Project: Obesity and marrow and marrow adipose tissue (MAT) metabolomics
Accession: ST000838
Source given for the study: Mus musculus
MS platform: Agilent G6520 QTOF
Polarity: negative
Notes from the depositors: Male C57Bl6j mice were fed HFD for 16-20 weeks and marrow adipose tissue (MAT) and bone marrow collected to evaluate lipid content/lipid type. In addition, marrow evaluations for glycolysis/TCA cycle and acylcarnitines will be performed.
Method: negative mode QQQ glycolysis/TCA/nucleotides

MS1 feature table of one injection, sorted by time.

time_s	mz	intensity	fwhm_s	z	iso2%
235	297.150	7.7e2	7	-	-
237	463.235	1.3e3	15	-	-
237	250.042	1.1e3	18	-	-
237	365.139	8.0e2	10	-	-
238	331.138	1.7e3	10	-	-
238	315.151	1.1e3	21	-	-
238	404.201	7.7e2	15	-	-
239	273.134	1.7e3	5	-	-
239	361.169	1.1e3	12	-	-
239	301.215	9.4e2	31	-	-
239	449.223	7.6e2	16	-	-
240	347.162	1.7e3	11	-	-
240	311.169	1.5e3	22	-	-
240	445.229	1.2e3	25	-	-
240	265.149	1.1e3	134	-	-
240	509.233	7.9e2	7	-	-
240	547.284	7.6e2	12	-	-
241	501.264	1.2e3	60	-	-
242	475.239	1.4e3	9	-	-
242	275.111	1.4e3	41	-	-
242	405.201	1.3e3	9	-	-
242	181.001	9.2e2	9	-	-
242	259.120	8.8e2	15	-	-
242	697.354	7.7e2	37	-	-
243	565.283	1.1e3	20	1	91
243	211.067	8.9e2	18	-	-
243	502.255	8.8e2	5	-	-
244	489.268	1.6e3	32	-	-
244	387.201	1.4e3	16	-	-
244	625.319	8.5e2	12	-	-
245	250.043	1.4e3	37	-	-
245	330.972	1.2e3	7	-	-
245	271.141	1.0e3	9	-	-
245	395.156	9.4e2	7	-	-
245	391.179	7.9e2	20	-	-
246	263.060	1.6e3	47	-	-
246	315.144	9.6e2	9	-	-
246	253.221	9.2e2	11	-	-
247	461.248	1.5e3	14	-	-
248	487.280	1.8e3	16	-	-
